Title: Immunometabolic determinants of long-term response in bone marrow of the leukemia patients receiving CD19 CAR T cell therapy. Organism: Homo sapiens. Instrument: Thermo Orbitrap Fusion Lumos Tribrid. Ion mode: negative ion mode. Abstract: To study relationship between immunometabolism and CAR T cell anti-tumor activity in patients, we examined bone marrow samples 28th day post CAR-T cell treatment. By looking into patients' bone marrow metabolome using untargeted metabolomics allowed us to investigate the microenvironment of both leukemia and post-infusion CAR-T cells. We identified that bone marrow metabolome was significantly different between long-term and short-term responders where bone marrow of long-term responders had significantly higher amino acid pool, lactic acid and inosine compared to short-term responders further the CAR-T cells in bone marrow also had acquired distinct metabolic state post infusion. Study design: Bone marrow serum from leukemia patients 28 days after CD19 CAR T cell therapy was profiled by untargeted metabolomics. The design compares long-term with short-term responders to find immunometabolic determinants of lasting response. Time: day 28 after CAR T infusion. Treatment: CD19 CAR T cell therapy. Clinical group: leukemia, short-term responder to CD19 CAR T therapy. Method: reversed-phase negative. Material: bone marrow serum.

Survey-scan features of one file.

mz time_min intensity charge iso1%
245.103 13.19 3.1e5 - -
145.942 13.19 2.8e5 - -
584.357 13.19 2.8e5 - -
464.315 13.19 2.6e5 - -
763.512 13.19 2.6e5 1 74
687.545 13.19 2.5e5 - -
774.530 13.19 2.4e5 - -
654.312 13.19 2.4e5 - -
229.937 13.19 2.3e5 - -
802.194 13.19 2.1e5 1 66
287.114 13.19 2.1e5 - -
135.083 13.19 2.0e5 - -
757.245 13.19 1.9e5 - -
773.582 13.19 1.9e5 - -
894.548 13.19 1.9e5 - -
756.248 13.19 1.9e5 - -
733.550 13.19 1.9e5 - -
841.201 13.19 1.8e5 - -
187.942 13.20 1.1e6 - -
231.087 13.20 2.9e5 - -
1103.651 13.20 2.7e5 1 60
143.071 13.20 2.3e5 - -
738.276 13.20 2.2e5 - -
224.062 13.21 5.4e5 - -
232.932 13.21 3.9e5 - -
248.080 13.21 3.7e5 - -
242.943 13.21 2.4e5 - -
855.660 13.21 1.9e5 - -
458.240 13.22 3.3e5 - -
676.306 13.23 3.0e5 1 38
749.246 13.23 2.5e5 3 74
157.931 13.23 2.3e5 - -
299.919 13.24 3.6e5 - -
323.873 13.24 2.6e5 - -
368.999 13.24 2.0e5 - -
177.903 13.24 1.9e5 - -
540.370 13.25 3.4e5 - -
203.937 13.25 3.0e5 - -
129.936 13.27 7.0e5 - -
173.926 13.27 5.3e5 - -
280.938 13.27 3.8e5 - -
215.092 13.27 3.0e5 - -
158.951 13.27 2.9e5 - -
204.957 13.28 1.2e6 - -
178.957 13.28 4.1e5 - -
254.939 13.28 2.6e5 - -
232.952 13.28 2.5e5 - -
184.950 13.30 4.8e5 - -
557.321 13.30 2.3e5 - -
1061.679 13.31 4.5e5 1 60
326.188 13.31 3.8e5 - -
556.317 13.31 3.5e5 - -
715.277 13.31 2.6e5 1 61
708.244 13.31 2.6e5 - -
256.955 13.32 8.2e5 - -
634.334 13.32 6.8e5 - -
281.248 13.32 2.6e5 - -
389.839 13.32 2.1e5 - -
641.259 13.32 1.9e5 - -
714.278 13.33 2.7e5 - -
640.256 13.35 5.6e5 - -
686.260 13.35 5.3e5 1 34
685.255 13.36 5.4e5 - -
666.272 13.36 4.5e5 - -
152.979 13.36 4.1e5 - -
556.333 13.36 3.8e5 1 33
349.867 13.36 3.3e5 - -
310.855 13.36 3.0e5 - -
136.984 13.36 2.6e5 - -
289.886 13.36 2.5e5 - -
635.337 13.36 2.2e5 - -
638.277 13.37 2.0e5 - -
734.259 13.37 1.8e5 - -
335.891 13.38 2.9e5 - -
711.270 13.39 6.0e5 - -
712.276 13.39 5.2e5 1 36
178.298 13.39 1.9e5 - -
126.881 13.40 7.4e5 - -
128.975 13.40 6.6e5 - -
339.857 13.40 6.5e5 - -
172.868 13.40 4.9e5 - -
329.828 13.40 2.4e5 - -
181.977 13.40 2.0e5 - -
183.913 13.40 1.8e5 - -
484.790 13.41 2.0e5 - -
340.836 13.43 4.3e5 - -
335.862 13.43 2.9e5 - -
386.841 13.43 2.2e5 - -
523.774 13.43 1.9e5 - -
136.863 13.44 6.5e5 - -
321.872 13.44 2.7e5 - -
334.864 13.44 2.7e5 - -
320.887 13.45 7.0e5 - -
521.774 13.45 5.3e5 - -
258.916 13.45 4.0e5 - -
309.857 13.45 3.8e5 - -
379.190 13.45 2.2e5 - -
187.929 13.45 2.1e5 - -
136.910 13.46 7.8e5 - -
123.946 13.46 5.6e5 - -
182.897 13.46 4.1e5 - -
188.933 13.46 3.7e5 - -
144.943 13.46 3.3e5 - -
482.790 13.46 3.0e5 - -
138.907 13.46 2.7e5 - -
455.787 13.46 2.5e5 - -
472.834 13.46 2.5e5 - -
404.847 13.46 2.2e5 - -
257.913 13.46 2.1e5 - -
263.866 13.46 1.8e5 - -
437.814 13.46 1.8e5 - -
160.842 13.47 5.2e5 - -
385.833 13.47 3.1e5 - -
326.830 13.48 5.8e5 - -
128.878 13.48 4.8e5 - -
328.829 13.48 2.2e5 - -
180.900 13.49 1.2e6 - -
170.871 13.49 7.0e5 - -
162.839 13.49 5.2e5 - -
297.827 13.49 4.1e5 - -
365.884 13.49 3.3e5 - -
105.936 13.49 2.6e5 - -
466.817 13.49 2.0e5 - -
233.931 13.50 7.9e5 - -
498.784 13.50 7.4e5 1 15
209.927 13.50 6.6e5 - -
453.787 13.50 5.6e5 1 19
375.843 13.50 4.6e5 - -
197.890 13.50 4.2e5 - -
275.880 13.50 2.6e5 - -
348.859 13.50 2.1e5 - -
350.858 13.50 2.1e5 - -
207.919 13.51 3.4e5 - -
178.978 13.53 7.8e5 - -
229.874 13.53 7.2e5 - -
285.908 13.53 5.3e5 - -
305.861 13.53 3.7e5 - -
469.782 13.53 3.2e5 - -
356.831 13.53 2.4e5 - -
443.831 13.53 2.1e5 - -
161.046 13.53 1.8e5 - -
187.861 13.54 3.5e5 - -
231.871 13.54 2.6e5 - -
189.858 13.54 2.3e5 - -
162.983 13.54 2.3e5 - -
434.143 13.55 2.6e5 - -
240.911 13.55 2.1e5 - -
274.859 13.55 2.0e5 - -
466.795 13.55 1.8e5 - -
424.115 13.56 4.8e5 - -
420.841 13.56 3.9e5 - -
118.927 13.56 3.2e5 - -
344.866 13.56 2.3e5 - -
237.930 13.56 2.2e5 - -
199.898 13.57 2.4e5 - -
227.894 13.58 8.0e5 - -
414.086 13.59 5.7e5 1 19
137.899 13.59 2.5e5 - -
122.894 13.59 2.4e5 - -
342.825 13.59 2.1e5 - -
135.902 13.60 7.4e5 - -
252.916 13.60 4.1e5 - -
197.902 13.60 2.7e5 - -
219.863 13.60 2.3e5 - -
242.887 13.61 2.9e5 - -
101.941 13.64 8.7e5 1 9
130.936 13.64 2.8e5 - -
174.926 13.64 2.2e5 - -
494.790 13.64 2.1e5 - -
241.914 13.64 1.8e5 - -
121.905 13.65 4.5e5 - -
165.894 13.65 3.9e5 - -
213.919 13.65 2.6e5 - -
231.885 13.66 2.3e5 - -
163.897 13.67 1.0e6 - -
475.769 13.67 2.1e5 - -
119.907 13.68 1.3e6 - -
407.782 13.68 5.2e5 1 22
116.922 13.68 2.0e5 - -
144.992 13.70 5.8e5 - -
118.933 13.70 4.6e5 - -
246.864 13.70 2.8e5 - -
116.923 13.70 2.4e5 - -
290.854 13.71 7.1e5 1 18
294.831 13.72 3.1e5 - -
212.911 13.73 4.9e5 1 14
174.864 13.73 1.8e5 - -
130.993 13.76 2.6e5 - -
116.932 13.78 9.2e5 1 8
127.870 13.79 6.6e5 - -
221.842 13.79 2.9e5 - -
295.737 13.80 1.2e6 1 13
241.794 13.80 1.2e6 - -
160.842 13.80 1.1e6 - -
162.839 13.80 1.1e6 - -
125.873 13.80 1.0e6 - -
157.863 13.80 9.3e5 - -
153.869 13.80 9.2e5 - -
255.822 13.80 8.5e5 - -
257.819 13.80 8.4e5 - -
243.791 13.80 8.2e5 - -
193.816 13.80 7.4e5 - -
251.822 13.80 7.2e5 - -
277.770 13.80 6.6e5 - -
279.767 13.80 6.3e5 - -
155.866 13.80 5.8e5 - -
159.860 13.80 5.6e5 - -
179.841 13.80 4.7e5 - -
161.850 13.80 4.6e5 - -
163.847 13.80 4.4e5 - -
219.845 13.80 4.4e5 - -
306.750 13.80 3.7e5 1 30
164.836 13.80 3.2e5 - -
177.845 13.80 3.1e5 - -
259.816 13.80 3.0e5 - -
188.908 13.80 3.0e5 - -
203.844 13.80 2.9e5 - -
174.887 13.80 2.8e5 - -
181.838 13.80 2.7e5 - -
280.825 13.80 2.4e5 - -
253.819 13.80 2.3e5 - -
214.833 13.80 2.3e5 - -
281.764 13.80 2.2e5 - -
275.824 13.80 2.1e5 - -
273.827 13.80 1.8e5 - -
341.719 13.81 1.1e6 1 25
404.057 13.81 5.0e5 1 18
323.753 13.81 4.0e5 1 31
406.676 13.81 2.7e5 1 36
224.827 13.81 2.2e5 - -
222.830 13.81 2.2e5 - -
339.724 13.81 1.9e5 - -
136.892 13.83 1.1e6 - -
135.895 13.83 3.8e5 - -
441.645 13.83 1.8e5 1 41
283.781 13.83 1.8e5 - -
387.701 13.84 1.2e6 1 35
199.851 13.84 1.2e6 - -
224.861 13.84 1.2e6 - -
338.761 13.84 9.1e5 1 34
416.704 13.84 8.2e5 1 42
218.852 13.84 7.4e5 - -
487.627 13.84 6.2e5 - -
299.776 13.84 6.0e5 1 32
361.776 13.84 6.0e5 1 23
101.934 13.84 5.0e5 - -
257.857 13.84 5.0e5 - -
314.785 13.84 4.7e5 1 22
423.678 13.84 4.6e5 1 33
438.687 13.84 4.5e5 1 40
145.924 13.84 4.4e5 - -
234.820 13.84 4.2e5 - -
488.628 13.84 3.8e5 1 31
161.914 13.84 3.8e5 - -
285.781 13.84 3.0e5 - -
433.707 13.84 2.9e5 1 30
333.781 13.84 2.7e5 1 30
312.836 13.84 2.7e5 - -
200.851 13.84 2.6e5 - -
396.717 13.84 2.6e5 1 38
450.709 13.84 2.5e5 1 36
384.766 13.84 2.2e5 1 28
455.689 13.84 2.1e5 1 40
357.782 13.84 2.0e5 - -
296.792 13.84 1.8e5 1 31
399.702 13.84 1.8e5 - -
246.886 13.85 4.3e5 - -
324.787 13.85 4.0e5 1 33
257.847 13.85 3.6e5 - -
201.859 13.85 2.9e5 - -
133.924 13.85 2.9e5 - -
385.707 13.85 2.7e5 1 30
198.862 13.85 2.6e5 - -
383.707 13.85 2.0e5 - -
485.632 13.85 2.0e5 1 34
318.817 13.85 1.8e5 - -
504.629 13.85 1.8e5 - -
259.856 13.86 4.7e5 - -
212.911 13.86 4.7e5 - -
173.871 13.86 4.1e5 - -
113.926 13.86 2.3e5 - -
184.916 13.86 2.2e5 - -
355.763 13.86 2.2e5 - -
378.779 13.87 6.2e5 1 14
311.834 13.87 4.0e5 - -
225.861 13.87 2.2e5 - -
329.839 13.88 4.9e5 - -
341.789 13.88 1.9e5 - -
446.766 13.89 2.5e5 1 20
173.926 13.91 1.2e6 - -
156.997 13.91 4.8e5 - -
213.919 13.94 1.9e5 - -
215.868 13.98 1.0e6 - -
217.866 13.98 6.7e5 - -
227.894 13.98 4.9e5 - -
420.842 13.98 4.7e5 - -
414.086 13.98 4.2e5 1 21
127.870 13.98 2.9e5 - -
424.115 13.98 2.2e5 - -
342.825 13.98 1.8e5 - -
307.856 14.00 9.9e5 1 8
154.974 14.00 5.3e5 - -
135.902 14.00 5.3e5 - -
356.831 14.00 2.8e5 - -
365.884 14.00 2.8e5 - -
498.784 14.00 2.5e5 - -
350.858 14.01 2.2e5 - -
285.909 14.03 3.9e5 - -
163.941 14.05 2.1e5 - -
239.903 14.06 1.2e6 - -
375.843 14.08 1.9e5 - -
197.903 14.10 2.4e5 - -
206.973 14.15 1.0e6 - -
125.873 14.20 4.4e5 - -
315.864 14.21 8.7e5 - -
178.978 14.21 6.3e5 - -
344.867 14.28 3.1e5 - -
229.874 14.36 3.3e5 - -
230.956 14.48 1.9e5 - -
114.952 14.60 8.3e5 - -
199.936 14.61 6.1e5 - -
114.952 14.64 9.0e5 - -
278.874 14.64 3.5e5 - -
158.979 14.64 3.4e5 - -
383.852 14.64 3.1e5 - -
219.846 14.64 3.0e5 - -
328.895 14.64 2.5e5 - -
145.931 14.75 1.1e6 - -
256.955 14.75 3.2e5 - -
334.912 14.75 2.3e5 - -
114.952 14.77 8.3e5 - -
248.919 14.77 6.3e5 - -
142.947 14.77 5.1e5 - -
188.908 14.77 4.5e5 - -
202.913 14.77 4.0e5 - -
116.947 14.77 2.7e5 - -
144.942 14.78 3.4e5 - -
196.941 14.82 9.9e5 - -
197.940 14.82 8.8e5 1 9
200.933 14.82 6.9e5 - -
154.947 14.82 3.3e5 - -
160.842 14.82 3.0e5 - -
162.839 14.82 2.7e5 - -
171.941 14.82 2.6e5 - -
255.822 14.82 2.4e5 - -
257.819 14.82 2.2e5 - -
190.905 14.82 2.2e5 - -
221.843 14.82 2.0e5 - -
352.875 14.82 2.0e5 - -
112.986 14.91 1.1e6 - -
151.071 14.91 6.7e5 - -
121.044 14.91 3.8e5 - -
152.117 14.91 2.5e5 - -
129.056 14.91 2.3e5 - -
